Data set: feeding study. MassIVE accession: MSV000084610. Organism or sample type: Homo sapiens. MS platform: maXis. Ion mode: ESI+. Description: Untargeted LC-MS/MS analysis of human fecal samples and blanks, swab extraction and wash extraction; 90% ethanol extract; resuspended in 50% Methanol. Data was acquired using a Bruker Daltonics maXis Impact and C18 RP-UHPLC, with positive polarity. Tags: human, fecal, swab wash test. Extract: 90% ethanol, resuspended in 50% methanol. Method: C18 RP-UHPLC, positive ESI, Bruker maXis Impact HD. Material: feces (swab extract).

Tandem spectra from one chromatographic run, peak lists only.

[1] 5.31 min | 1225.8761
```
355.265,56
356.268,15
373.275,100
374.279,26
375.282,4
391.286,8
799.575,8
800.578,4
817.585,26
818.589,14
819.592,4
```

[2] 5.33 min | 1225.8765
```
155.070,5
355.265,59
356.268,15
373.276,100
374.279,26
375.280,3
391.286,8
799.575,7
800.580,4
817.584,20
818.589,13
819.591,4
```

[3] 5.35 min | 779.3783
```
89.060,4
115.076,5
123.041,3
123.081,3
124.079,4
133.086,9
177.112,5
209.078,3
355.266,3
365.139,32
366.146,74
367.149,17
489.215,100
490.218,38
491.220,6
587.289,5
```

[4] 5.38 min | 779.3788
```
365.139,28
366.146,68
367.150,16
489.215,100
490.218,32
491.222,6
```

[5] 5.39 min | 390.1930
```
106.065,4
124.076,6
166.087,100
167.090,11
213.162,4
306.126,5
348.133,6
355.264,8
356.269,3
365.139,38
366.145,58
367.149,14
```

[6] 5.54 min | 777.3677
```
271.147,5
365.139,12
366.146,22
367.148,6
450.171,4
487.199,100
488.203,36
489.214,29
490.220,10
492.177,8
```

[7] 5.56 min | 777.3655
```
133.087,4
155.070,7
271.146,5
365.141,11
366.146,29
367.148,7
487.200,100
488.203,35
489.213,31
490.218,9
492.180,6
```

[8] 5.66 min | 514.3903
```
81.069,5
93.069,4
95.085,6
97.064,6
100.074,9
107.085,5
111.080,4
121.062,4
123.042,18
123.081,16
128.071,100
129.072,5
133.101,5
135.081,5
137.058,9
139.076,5
149.094,4
162.113,17
163.073,4
169.089,4
179.105,6
181.082,8
191.146,4
197.082,7
209.079,5
219.139,4
235.134,4
237.111,6
239.090,4
267.122,7
281.140,5
311.148,5
311.204,4
376.134,4
460.153,10
514.392,10
```

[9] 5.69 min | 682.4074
```
123.042,3
162.113,100
163.115,8
320.114,7
397.225,6
398.233,10
498.252,6
499.259,6
500.262,4
558.331,3
623.334,14
624.333,6
679.457,4
682.410,40
```

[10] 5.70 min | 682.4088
```
89.060,4
123.042,4
137.057,4
162.113,100
163.117,6
209.080,3
320.112,7
396.219,4
397.225,7
398.233,10
399.238,3
498.256,6
499.257,6
558.336,3
623.334,11
624.340,4
682.408,39
```

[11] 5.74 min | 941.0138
```
70.065,3
86.096,6
102.057,3
129.102,10
136.076,4
155.069,12
173.080,3
187.109,100
188.111,11
191.093,3
195.101,3
197.080,3
209.092,10
298.140,10
316.150,7
499.290,3
720.358,3
849.399,3
```

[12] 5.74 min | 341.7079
```
95.084,6
97.063,8
103.041,9
105.034,7
109.063,4
111.045,4
111.080,5
115.074,4
123.043,8
123.080,10
123.117,9
124.074,6
125.094,11
131.085,4
133.100,4
137.132,4
139.077,5
159.116,5
160.075,5
162.112,100
163.078,5
165.051,5
165.090,4
181.083,4
183.064,10
200.108,4
209.076,10
214.081,4
228.100,5
232.098,5
245.066,4
246.075,21
246.115,4
247.083,4
248.095,4
258.117,5
```

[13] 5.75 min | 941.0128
```
70.067,3
84.080,5
86.096,7
97.065,3
99.043,4
129.102,17
141.053,5
155.071,21
156.073,4
173.081,5
181.096,6
187.108,100
188.111,9
209.091,12
242.187,7
298.141,6
316.154,8
499.291,5
593.835,3
720.366,5
```

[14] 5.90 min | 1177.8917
```
99.041,4
111.044,6
113.059,6
125.059,5
127.075,4
141.053,11
143.071,4
155.070,57
156.073,7
157.085,3
159.065,7
173.081,15
191.092,12
199.097,8
205.106,16
213.113,12
231.126,4
235.122,4
249.128,3
271.155,3
339.269,3
357.280,100
358.284,29
359.286,3
375.294,9
376.297,5
381.175,3
785.590,4
```

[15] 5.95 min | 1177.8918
```
155.071,3
339.271,7
357.281,100
358.285,27
359.288,3
375.291,16
376.294,4
785.597,10
786.598,6
```

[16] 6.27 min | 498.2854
```
88.040,3
95.086,5
97.065,5
98.984,3
101.059,4
121.103,3
123.042,9
123.081,8
125.000,3
133.100,5
137.058,4
137.095,4
155.010,4
181.084,9
184.074,100
193.083,4
195.100,4
197.079,5
221.116,3
235.131,4
237.111,7
251.126,5
313.275,45
314.278,11
326.273,3
```

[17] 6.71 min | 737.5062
```
99.043,1
121.062,1
123.043,3
123.083,1
125.059,1
133.086,1
137.060,1
139.077,2
169.086,1
181.084,2
193.082,1
195.098,2
197.079,3
207.102,1
209.080,2
223.097,2
237.109,3
249.119,1
251.089,1
253.107,2
255.120,2
271.119,2
277.143,1
325.173,1
341.158,2
365.142,1
367.173,2
379.176,1
395.173,2
397.178,2
415.198,1
417.261,1
421.232,2
735.390,2
735.484,2
737.505,100
```

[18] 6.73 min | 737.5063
```
111.079,1
115.075,1
123.042,2
123.080,1
133.088,1
137.058,1
139.078,1
155.070,1
155.102,1
157.083,1
173.084,1
177.114,1
179.069,2
181.087,1
193.084,1
195.098,1
197.079,1
209.076,2
219.103,1
223.095,1
237.115,1
255.118,1
267.122,1
271.119,1
309.128,1
323.149,1
329.158,1
341.159,1
365.135,1
381.195,1
387.193,1
397.193,1
417.267,2
425.216,1
735.483,1
737.506,100
```

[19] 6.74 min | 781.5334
```
111.081,1
113.060,1
123.041,3
123.080,2
137.058,1
137.099,1
139.075,1
155.069,1
157.020,1
177.110,1
179.070,1
181.083,2
193.082,1
193.124,1
195.099,1
197.080,2
197.119,1
209.080,1
211.095,1
221.118,1
237.110,2
251.128,1
253.106,2
253.143,1
255.119,1
271.115,1
311.153,1
323.150,1
351.183,1
385.187,2
403.195,1
417.270,2
443.228,1
779.424,1
779.521,1
781.532,100
```

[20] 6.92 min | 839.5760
```
97.064,1
121.099,1
123.042,2
123.080,2
125.021,1
133.089,1
137.058,3
151.072,1
157.085,1
165.052,1
169.085,2
177.066,1
179.107,1
181.086,2
193.084,1
195.099,1
197.081,2
209.080,3
211.093,1
223.094,2
235.132,1
237.111,2
251.096,1
251.129,1
253.106,2
255.125,2
267.124,2
283.118,1
295.153,1
329.163,1
339.143,1
411.199,1
443.228,1
837.464,2
837.562,2
839.574,100
```

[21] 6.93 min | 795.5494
```
97.066,1
123.042,4
133.086,1
137.058,3
137.096,1
139.074,1
153.092,1
155.069,1
165.053,1
177.114,1
179.069,1
179.108,1
181.085,2
195.099,2
197.081,1
207.104,1
209.080,2
237.111,2
251.128,1
253.104,1
255.123,1
267.118,2
293.138,1
341.159,1
383.207,1
397.186,2
403.188,1
411.200,1
415.206,1
435.241,1
481.243,1
792.590,1
793.406,1
793.501,2
793.545,1
795.548,100
```

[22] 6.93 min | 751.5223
```
97.064,2
123.041,2
123.082,1
133.086,2
137.057,1
139.074,1
151.074,1
163.071,1
169.090,1
179.106,1
181.083,1
191.071,1
191.105,1
193.085,1
197.078,2
209.078,2
211.096,1
237.113,1
249.110,1
251.131,1
255.124,2
271.119,1
283.113,1
311.148,1
329.165,1
341.155,1
359.162,1
381.185,1
385.183,1
409.180,1
415.195,1
419.280,1
437.208,1
749.417,2
749.511,3
751.523,100
```

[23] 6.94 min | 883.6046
```
99.046,1
111.075,1
113.059,1
115.077,1
123.041,2
123.081,2
133.085,3
137.058,2
165.048,1
177.110,1
179.105,1
181.086,1
197.077,1
209.081,1
211.097,1
221.118,1
235.131,1
237.110,1
255.090,1
255.122,1
267.122,1
283.113,1
357.152,1
413.212,1
415.202,1
425.184,1
425.215,1
471.228,1
481.243,1
485.250,1
489.235,1
501.272,1
541.279,1
881.468,1
881.583,1
883.602,100
```

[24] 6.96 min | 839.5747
```
111.044,1
123.043,2
123.081,1
133.087,1
137.057,1
141.091,1
169.085,1
177.115,1
181.084,1
195.100,1
209.080,1
211.095,1
223.099,1
237.110,1
239.124,1
251.128,1
253.106,1
255.121,1
271.118,1
369.191,1
425.214,1
453.211,1
837.436,1
837.547,1
839.575,100
```

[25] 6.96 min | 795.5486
```
123.041,1
123.080,1
137.058,1
155.011,1
195.101,1
197.079,1
209.082,1
223.098,1
229.047,1
237.113,1
323.146,1
437.212,1
495.313,1
795.550,100
```

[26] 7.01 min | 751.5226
```
751.523,100
```

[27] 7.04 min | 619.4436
```
540.010,1
619.443,100
```

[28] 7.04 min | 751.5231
```
751.523,100
```

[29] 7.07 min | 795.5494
```
123.043,1
123.081,1
197.079,1
255.120,1
795.550,100
```

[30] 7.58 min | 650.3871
```
101.060,10
122.061,78
123.041,21
123.081,15
128.052,14
137.057,11
139.075,12
169.088,11
174.059,70
181.084,19
189.070,35
191.085,45
193.084,13
197.079,19
217.063,36
223.100,12
235.076,10
237.112,14
255.121,16
275.069,22
277.100,12
295.118,10
295.154,14
311.150,10
323.109,41
329.158,15
341.161,12
345.154,15
349.086,49
350.090,16
351.180,9
388.325,25
389.325,8
393.263,11
647.476,100
648.479,52
```

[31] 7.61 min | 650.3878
```
101.060,10
122.061,29
123.042,26
123.082,7
128.053,8
137.057,18
137.097,8
169.086,8
174.059,27
180.072,7
181.086,11
183.063,10
189.070,14
191.087,8
195.101,14
197.080,17
209.078,9
211.093,8
217.063,13
237.112,8
251.128,10
255.121,9
267.119,14
269.138,8
275.067,8
295.114,9
323.107,13
323.149,9
329.156,14
337.165,8
349.087,22
369.190,9
388.318,8
647.342,9
647.474,100
648.471,32
```

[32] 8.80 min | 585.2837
```
97.065,6
123.041,14
123.081,7
137.059,6
139.073,4
179.105,4
181.086,9
183.064,4
193.086,4
195.102,9
197.080,13
209.080,16
235.131,5
237.112,10
251.128,4
253.105,5
255.123,6
265.111,4
267.122,8
279.118,4
283.118,6
293.137,5
295.117,4
295.153,8
299.142,100
300.145,18
301.157,26
302.165,5
309.170,4
311.150,4
313.165,7
323.151,5
329.158,13
339.144,4
341.160,8
583.320,5
```

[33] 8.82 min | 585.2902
```
97.065,13
109.101,13
123.043,57
123.083,18
123.118,14
137.057,40
139.076,13
165.090,15
177.088,14
179.106,18
181.084,36
183.063,12
193.085,20
195.101,14
197.079,17
209.080,30
223.096,19
235.132,15
237.111,21
255.124,16
267.121,16
279.127,13
281.139,18
295.151,12
299.141,100
300.143,18
301.157,26
309.169,11
311.147,19
313.164,18
323.148,20
325.165,13
329.161,26
339.145,17
341.164,27
585.289,12
```

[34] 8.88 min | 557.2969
```
97.065,25
99.047,20
121.064,24
121.103,29
123.042,93
123.081,41
137.058,34
137.097,26
138.063,22
139.074,20
169.089,22
177.089,23
179.071,33
179.107,25
181.085,100
193.088,24
195.101,46
197.080,56
209.081,69
211.096,21
223.094,37
235.134,26
237.113,59
253.106,27
255.124,38
267.125,27
293.136,23
295.119,30
295.155,53
309.170,21
311.150,38
313.164,23
329.158,20
351.181,21
555.287,38
557.296,35
```

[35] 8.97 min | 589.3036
```
99.044,10
123.042,31
123.081,25
137.059,22
153.090,8
165.092,8
169.089,12
179.072,9
179.107,8
181.084,24
193.084,11
195.102,18
197.079,25
209.080,13
211.096,12
223.095,15
235.134,8
237.111,15
251.130,8
253.109,11
255.122,19
267.123,19
271.116,13
295.156,13
299.142,12
301.159,100
302.160,19
311.151,11
313.163,8
325.164,9
327.143,8
329.159,32
341.159,12
343.167,8
587.292,11
587.468,24
```

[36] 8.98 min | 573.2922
```
97.066,32
99.045,26
113.060,22
121.102,19
123.043,100
123.083,40
137.058,41
139.076,25
153.090,26
177.090,24
179.068,24
181.084,51
183.064,46
193.085,41
195.101,34
197.081,53
209.081,38
211.099,32
235.130,19
237.112,47
251.123,22
255.122,36
267.122,25
269.136,24
281.133,20
295.157,27
297.130,27
309.172,20
311.147,34
313.165,23
325.165,22
329.160,76
571.277,34
571.307,27
571.434,30
573.295,22
```

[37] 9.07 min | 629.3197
```
97.066,25
123.043,100
123.081,50
125.022,23
137.059,47
163.075,21
179.068,29
181.084,52
183.065,30
193.086,36
195.102,34
197.080,41
209.079,53
223.098,26
235.135,22
237.113,36
251.128,33
253.109,40
255.122,62
265.106,23
267.120,24
309.135,26
309.168,20
311.149,48
313.165,34
323.150,34
325.128,21
325.164,32
327.144,26
329.161,77
341.158,47
367.178,28
369.193,21
385.186,27
627.350,26
629.326,24
```

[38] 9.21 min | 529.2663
```
97.065,44
113.062,24
123.042,100
123.081,58
137.057,42
153.054,26
177.090,18
179.069,24
179.106,28
181.085,56
183.066,19
193.085,21
195.102,22
197.081,48
209.081,49
211.094,22
221.118,18
223.094,18
237.111,33
251.125,22
253.106,22
253.143,28
255.120,39
267.123,35
269.140,27
271.118,19
279.125,17
281.139,20
283.121,28
325.165,31
339.174,18
341.160,18
367.177,20
473.397,17
527.254,26
529.269,20
```

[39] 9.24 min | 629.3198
```
123.042,77
123.081,32
137.059,46
137.096,24
163.073,19
179.069,22
181.085,50
183.063,32
193.086,26
195.102,37
197.080,59
209.078,39
223.096,23
237.112,50
239.126,20
251.128,31
253.107,39
255.121,54
267.124,34
293.139,21
295.154,35
309.135,22
311.150,45
313.168,31
323.150,35
325.164,39
327.144,25
329.160,100
341.159,38
357.155,22
367.176,19
369.192,30
627.303,32
627.339,21
627.503,25
629.322,22
```

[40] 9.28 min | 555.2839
```
97.065,21
109.103,20
123.042,100
123.080,38
137.057,46
139.075,34
151.075,21
177.089,28
179.107,36
181.085,63
193.086,45
195.101,50
197.082,27
207.101,18
209.079,43
211.096,20
221.117,33
223.097,35
235.134,33
237.112,79
251.127,34
253.109,24
255.123,29
265.108,25
267.125,33
269.137,19
295.117,28
295.154,53
297.136,19
309.135,23
309.170,25
311.148,38
313.160,22
553.262,21
553.302,34
555.284,26
```
